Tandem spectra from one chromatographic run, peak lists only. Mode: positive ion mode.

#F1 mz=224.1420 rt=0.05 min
58.062|4
79.055|8
93.069|27
94.076|4
97.969|11
101.949|12
119.050|6
121.065|40
122.068|4
138.975|3
141.935|3
141.960|8
142.978|3
165.056|100
165.910|3
166.058|9
167.915|8
182.963|3

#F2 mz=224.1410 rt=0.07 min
58.065|3
60.082|3
79.054|7
93.070|22
97.970|8
101.951|7
119.052|4
121.065|25
122.068|3
141.961|6
165.056|100
166.057|8
167.911|4
182.964|2
190.931|3

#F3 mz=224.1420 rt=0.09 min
79.056|7
93.071|25
94.074|4
97.969|7
101.951|12
113.964|4
119.048|7
121.066|34
122.075|3
137.964|4
141.954|3
141.965|3
165.056|100
166.057|11
167.911|6
182.966|3
185.904|3
190.936|3

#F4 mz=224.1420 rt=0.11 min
58.065|3
79.055|10
91.054|3
93.070|29
94.075|2
97.969|7
98.969|2
101.950|6
119.051|3
121.066|23
138.975|2
141.960|6
165.055|100
166.057|11
167.911|3
190.933|4

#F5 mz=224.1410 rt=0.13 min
58.064|2
60.082|5
79.054|9
80.058|2
93.070|31
94.074|4
97.970|8
101.951|12
119.052|3
121.065|35
137.965|2
138.971|3
141.961|6
165.056|100
166.060|8
167.914|3
168.946|3
182.964|3

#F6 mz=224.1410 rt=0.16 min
58.066|3
60.081|6
79.054|8
91.055|2
93.071|36
97.970|10
101.951|8
113.965|3
119.051|2
121.064|24
122.067|2
138.973|2
141.960|3
165.056|100
165.915|3
166.059|6
167.913|3
182.960|3

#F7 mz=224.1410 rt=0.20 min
58.065|2
79.054|9
91.055|2
93.071|37
94.071|4
97.970|6
101.951|7
119.048|3
121.065|32
121.074|8
122.068|3
137.964|3
141.937|3
141.962|5
165.056|100
166.060|9
167.918|4
168.948|2

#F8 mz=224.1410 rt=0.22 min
60.081|4
79.056|10
93.071|35
97.970|5
101.950|8
119.052|4
121.065|30
137.964|4
138.972|3
141.959|4
142.975|3
165.055|100
166.059|15
167.917|6
182.962|4
214.822|2

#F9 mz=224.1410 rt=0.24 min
58.064|5
60.081|4
79.056|8
91.055|5
93.070|30
94.069|3
97.969|4
100.115|2
101.950|7
119.050|5
121.066|38
137.967|3
141.962|2
149.899|2
165.055|100
166.060|10
167.913|5
190.937|3

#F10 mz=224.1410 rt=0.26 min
58.066|3
77.040|4
79.055|7
93.070|34
94.074|6
97.972|7
101.950|7
113.964|4
119.050|4
121.065|24
136.935|2
141.964|3
165.055|100
166.058|13
167.915|5

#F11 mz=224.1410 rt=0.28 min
58.065|3
79.055|10
91.057|2
93.070|29
97.969|4
99.969|2
101.953|9
113.963|4
119.049|3
121.066|43
137.964|6
141.962|4
149.916|3
165.056|100
166.059|9
167.915|6
169.907|3
190.931|3

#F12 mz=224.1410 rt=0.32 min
58.065|7
60.081|3
79.054|7
93.070|36
94.076|3
97.967|12
101.950|11
119.049|7
121.066|35
122.067|3
141.937|2
141.958|7
142.977|3
165.056|100
166.061|13
167.068|3
167.915|5
182.962|4

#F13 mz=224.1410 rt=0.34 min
58.064|5
60.081|3
79.053|8
91.055|3
93.071|37
94.073|3
97.970|7
101.950|11
119.050|4
121.066|35
137.968|2
138.974|3
141.935|2
141.960|5
165.055|100
165.914|4
166.059|11
167.915|3

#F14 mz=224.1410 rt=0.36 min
58.066|5
79.056|8
93.071|34
94.074|3
97.968|8
101.950|9
119.050|10
120.953|3
121.066|27
122.069|3
141.960|4
146.997|9
161.980|3
163.976|3
165.056|100
166.058|8
166.959|5
167.915|4

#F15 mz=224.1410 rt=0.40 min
58.067|3
60.083|3
77.038|5
79.055|9
93.070|35
97.968|11
101.953|5
119.050|6
121.066|30
122.067|4
141.960|3
165.055|100
166.060|10
167.063|3
167.911|3
182.904|2
190.938|3
205.912|5

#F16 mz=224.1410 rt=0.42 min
58.065|3
60.081|5
79.055|9
90.977|19
91.054|3
93.064|10
93.071|26
94.073|3
97.969|3
121.065|22
122.068|3
141.961|3
158.965|3
165.055|100
166.061|10
207.904|2

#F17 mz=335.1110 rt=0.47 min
109.028|16
145.047|16
158.918|16
196.950|32
203.057|100
211.916|26
236.860|21
249.874|46
252.815|30
261.041|18
293.996|19
316.979|17

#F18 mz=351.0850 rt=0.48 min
69.030|43
85.028|53
145.049|52
174.079|43
183.055|43
203.103|29
208.060|73
234.994|26
245.050|46
252.823|47
256.086|39
269.115|60
272.061|31
281.115|30
295.012|29
307.014|36
317.131|100
351.086|33

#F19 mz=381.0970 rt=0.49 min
69.031|36
171.983|23
182.964|20
188.035|51
191.043|71
195.922|20
197.039|38
201.981|20
206.040|20
213.933|21
245.984|28
263.992|25
269.923|49
287.069|53
307.005|41
319.997|24
321.015|22
321.997|100

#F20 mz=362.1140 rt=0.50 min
97.028|6
150.954|4
152.057|18
185.043|58
186.046|7
191.039|13
200.042|7
203.053|100
204.054|13
218.978|5
246.973|5
247.919|3
261.029|4
263.056|3
279.042|4
281.072|3
306.996|3
333.079|3

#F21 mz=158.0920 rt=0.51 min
67.993|7
76.998|13
79.022|9
85.029|14
86.004|12
97.996|51
98.991|7
105.982|8
107.001|100
107.999|12
108.996|7
111.093|38
114.987|14
116.006|57
117.004|9
130.050|8
130.086|26
144.990|10

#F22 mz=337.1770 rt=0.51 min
114.093|11
158.083|70
175.109|13
185.093|7
187.108|10
194.081|8
208.062|51
238.071|22
242.996|10
253.118|82
254.123|12
256.082|25
261.983|17
265.116|12
283.130|12
301.140|100
302.142|14
319.150|19

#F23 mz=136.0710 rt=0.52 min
67.994|5
76.999|19
79.024|8
86.005|37
94.041|7
95.009|4
97.995|68
98.963|30
98.988|4
99.010|3
99.990|6
107.000|100
107.052|4
107.999|13
108.997|6
116.006|72
117.005|13
119.036|36

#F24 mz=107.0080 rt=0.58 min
70.064|39
80.047|100
88.078|34

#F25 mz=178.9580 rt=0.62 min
76.998|7
84.959|14
86.004|14
97.969|68
97.995|20
98.961|13
98.992|7
100.934|8
107.001|69
107.997|12
108.994|11
116.007|68
120.991|22
123.981|9
134.957|41
139.002|100
140.998|9
141.960|38

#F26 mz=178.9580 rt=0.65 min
79.021|14
84.961|15
86.004|12
90.983|10
95.974|9
97.968|100
97.995|36
98.965|10
100.933|11
107.000|53
108.002|9
108.998|10
116.006|51
120.989|23
134.958|46
139.001|69
140.999|11
141.959|27

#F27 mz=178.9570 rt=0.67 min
76.998|9
84.960|21
86.005|18
97.970|100
97.994|54
98.962|12
99.989|11
100.933|20
107.001|84
107.999|13
116.007|83
117.004|10
120.990|15
123.979|9
134.957|67
139.002|90
141.001|33
141.958|33

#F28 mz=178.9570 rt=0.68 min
76.999|10
84.958|15
95.973|11
97.969|100
97.996|45
98.961|12
100.932|14
107.000|85
108.001|10
113.964|10
116.006|87
117.007|14
120.990|17
134.957|59
137.003|14
139.001|86
141.960|55
157.011|11

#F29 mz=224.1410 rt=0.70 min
58.064|4
79.055|8
91.055|3
93.071|35
101.950|2
119.049|4
121.065|30
122.069|3
133.948|2
146.998|3
148.955|4
150.952|4
165.056|100
166.058|11

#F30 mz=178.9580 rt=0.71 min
90.980|13
97.970|85
97.995|42
98.961|12
100.934|10
100.991|12
107.001|84
116.007|45
119.053|38
120.991|19
123.046|53
133.948|15
134.957|77
136.076|100
139.001|59
141.960|31
147.045|15
165.055|51

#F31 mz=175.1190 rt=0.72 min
77.000|5
79.024|3
84.045|32
86.004|7
97.995|31
98.993|3
107.000|47
107.999|7
108.998|3
111.092|3
116.006|41
129.103|25
130.050|18
134.956|10
137.002|12
146.008|4
158.082|100
159.085|9

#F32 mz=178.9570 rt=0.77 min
84.961|13
90.981|9
95.974|10
97.969|100
97.995|44
99.989|11
100.933|13
107.001|85
107.998|10
108.997|7
113.965|8
116.006|47
120.990|29
134.956|56
137.000|14
139.001|89
141.000|15
141.958|44

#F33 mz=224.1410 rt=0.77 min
79.055|5
93.070|33
97.971|8
101.952|8
119.050|7
121.064|27
122.070|4
133.949|11
142.949|5
146.995|6
148.956|9
150.953|18
153.911|12
162.952|5
163.959|4
165.055|100
166.060|8
178.941|7

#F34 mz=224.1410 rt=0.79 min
58.064|5
60.081|6
79.055|8
93.070|26
97.969|8
101.950|6
118.923|4
121.067|37
133.948|9
134.956|4
146.999|6
148.958|7
150.951|7
153.913|8
162.947|4
165.055|100
166.058|10
178.952|4

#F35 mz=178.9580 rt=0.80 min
76.998|10
79.021|12
84.959|11
86.004|16
95.972|10
97.970|100
97.995|22
98.962|5
107.001|40
107.999|8
113.963|9
116.006|46
120.991|26
134.955|34
139.000|92
140.997|7
141.959|36
162.979|5

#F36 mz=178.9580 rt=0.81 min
76.999|7
84.961|8
86.004|12
95.973|11
97.970|100
97.996|28
98.961|10
100.932|14
107.001|43
107.998|8
113.965|7
116.007|44
120.989|16
122.985|6
134.957|34
139.001|100
139.966|8
141.959|46

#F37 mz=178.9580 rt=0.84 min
84.960|9
86.005|6
95.975|9
97.969|100
97.995|14
98.961|9
98.997|6
100.932|8
107.000|39
113.962|8
116.006|16
120.987|10
120.996|7
134.958|24
139.001|56
140.998|6
141.959|29
157.012|7

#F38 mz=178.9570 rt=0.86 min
67.989|6
76.998|7
84.961|12
86.004|9
95.973|15
97.970|100
97.996|15
98.963|6
100.933|9
107.002|39
113.962|8
116.008|37
120.990|22
134.957|29
139.002|99
140.951|6
140.998|8
141.961|46

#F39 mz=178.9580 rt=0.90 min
56.942|7
61.012|8
84.960|6
95.973|8
97.969|100
97.995|17
98.961|6
100.933|7
107.000|39
107.999|5
113.966|8
116.007|28
120.990|10
134.958|20
139.002|48
139.965|6
140.995|10
141.959|48

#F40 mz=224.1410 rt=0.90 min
79.055|11
93.070|24
97.970|8
101.922|6
101.951|15
119.051|4
121.065|31
133.947|11
137.962|5
138.972|4
142.947|5
148.958|5
150.952|13
153.913|15
165.055|100
166.054|8
166.064|8
178.950|6

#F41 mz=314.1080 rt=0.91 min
97.029|32
136.063|100
137.064|8
143.017|5
161.027|3
164.057|5
178.073|4
179.037|3
248.077|3
250.093|2
296.081|7

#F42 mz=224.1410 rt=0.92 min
58.065|3
79.055|6
91.052|5
93.071|26
97.968|9
101.949|19
119.047|5
121.066|25
133.947|8
141.957|6
142.950|4
146.996|3
150.953|6
153.912|5
165.056|100
166.059|13
178.950|3
183.922|4

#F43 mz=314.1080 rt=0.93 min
97.029|36
136.063|100
137.064|7
143.017|3
161.028|3
164.058|4
178.073|4
179.037|4
248.077|2
296.082|8

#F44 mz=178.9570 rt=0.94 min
84.961|6
86.005|4
95.975|8
97.969|100
97.996|14
98.964|4
100.931|8
100.956|5
106.999|23
113.960|7
116.006|21
117.999|5
120.990|12
134.957|23
139.001|53
140.994|4
141.960|31
157.014|5

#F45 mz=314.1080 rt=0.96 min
97.029|45
98.031|3
136.063|100
137.065|9
143.015|4
150.951|3
161.029|4
164.058|3
165.937|2
178.071|4
179.039|5
195.933|2
197.939|2
237.993|3
248.081|4
296.082|6

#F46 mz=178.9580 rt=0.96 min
84.960|12
86.004|6
95.974|9
97.969|100
97.996|12
98.965|8
98.994|6
100.933|6
100.983|7
107.001|35
113.963|7
116.006|28
120.990|14
134.957|22
139.002|65
139.964|6
140.996|7
141.959|39

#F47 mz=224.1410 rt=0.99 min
58.066|5
60.080|3
79.054|11
93.070|27
97.969|16
101.923|4
101.947|4
101.954|8
119.048|4
121.066|27
133.949|3
138.968|4
141.957|5
153.913|4
165.055|100
166.060|8
167.915|5
183.944|4

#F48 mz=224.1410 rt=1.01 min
58.066|7
60.079|9
79.054|11
93.070|41
94.072|3
97.970|11
101.950|10
113.963|3
121.065|30
122.068|3
133.947|4
141.958|5
148.956|6
150.950|4
153.911|5
165.055|100
166.059|12
186.943|3

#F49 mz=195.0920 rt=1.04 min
72.938|3
105.917|1
110.071|2
113.964|8
114.949|2
115.938|3
118.925|11
131.955|1
133.949|14
134.956|7
135.043|3
135.946|1
136.931|2
138.067|29
154.964|1
155.970|1
178.948|1
195.088|100

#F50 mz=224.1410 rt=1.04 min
58.066|4
79.054|4
93.070|34
94.075|3
97.969|9
101.950|6
119.051|6
121.065|29
122.068|2
141.960|4
148.952|3
150.951|3
161.945|2
164.987|2
165.055|100
166.059|8
167.912|2
182.962|4

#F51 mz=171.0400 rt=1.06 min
71.930|6
72.939|5
79.016|3
81.034|16
89.941|33
96.962|35
107.014|30
109.029|56
110.033|3
112.956|38
113.960|4
125.024|29
127.040|46
128.951|22
130.967|38
135.008|10
153.019|100
154.024|9

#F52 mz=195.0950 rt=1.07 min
72.938|5
107.908|2
110.071|7
113.964|16
115.935|3
116.006|2
118.925|24
133.949|34
134.956|15
135.044|8
135.948|3
138.067|100
139.071|6

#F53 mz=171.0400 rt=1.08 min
81.035|15
89.940|33
96.962|32
97.962|3
107.013|27
109.029|60
110.034|5
112.956|30
113.964|4
125.024|27
127.040|51
128.952|24
129.953|3
130.968|34
135.004|6
135.013|5
153.019|100
154.024|10

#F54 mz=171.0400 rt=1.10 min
71.929|7
72.937|6
81.034|13
89.941|68
96.961|47
107.013|21
109.029|52
112.956|62
113.961|10
125.023|17
127.039|36
128.951|29
129.951|6
130.967|56
131.930|6
135.008|7
153.019|100
154.022|6

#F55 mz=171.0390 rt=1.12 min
71.929|11
72.936|7
89.940|99
90.942|4
96.961|59
107.011|7
109.028|15
112.956|100
113.961|12
125.023|14
127.040|23
128.951|46
129.953|6
130.968|90
131.931|6
131.971|5
153.019|30
154.023|4

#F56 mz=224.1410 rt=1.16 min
58.065|5
62.020|3
79.054|5
91.053|4
93.069|25
93.075|10
94.074|3
97.971|10
101.952|9
119.051|3
121.066|27
139.994|3
141.933|3
141.961|5
148.957|4
161.942|2
165.056|100
166.059|9

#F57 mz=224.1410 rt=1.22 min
58.066|5
79.055|4
93.071|37
94.074|3
97.970|9
101.924|2
101.949|9
119.050|5
121.066|27
136.948|3
137.963|2
140.924|3
141.959|3
148.956|2
150.952|2
165.055|100
166.057|8
182.961|3

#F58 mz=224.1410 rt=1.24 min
58.064|4
79.056|10
91.056|3
93.070|34
94.076|3
97.970|14
101.950|12
119.053|5
121.066|32
133.941|3
133.951|4
141.962|10
142.957|3
150.951|5
164.973|3
165.056|100
166.058|17
167.913|4

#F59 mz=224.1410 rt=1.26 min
79.055|6
93.071|22
94.072|2
97.969|10
101.952|8
119.051|4
121.066|34
133.947|2
137.964|4
138.973|3
140.954|2
141.959|7
142.978|3
146.996|4
164.986|4
165.056|100
166.059|10
182.960|3

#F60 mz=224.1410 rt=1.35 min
58.066|6
79.056|7
93.071|31
94.075|3
97.971|16
101.925|4
101.952|8
119.049|5
121.065|38
122.069|5
137.965|6
141.960|7
142.959|3
147.000|3
165.056|100
166.061|11
167.918|5
182.963|4

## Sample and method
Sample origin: Camellia sinensis
Sample: material: green tea
Title: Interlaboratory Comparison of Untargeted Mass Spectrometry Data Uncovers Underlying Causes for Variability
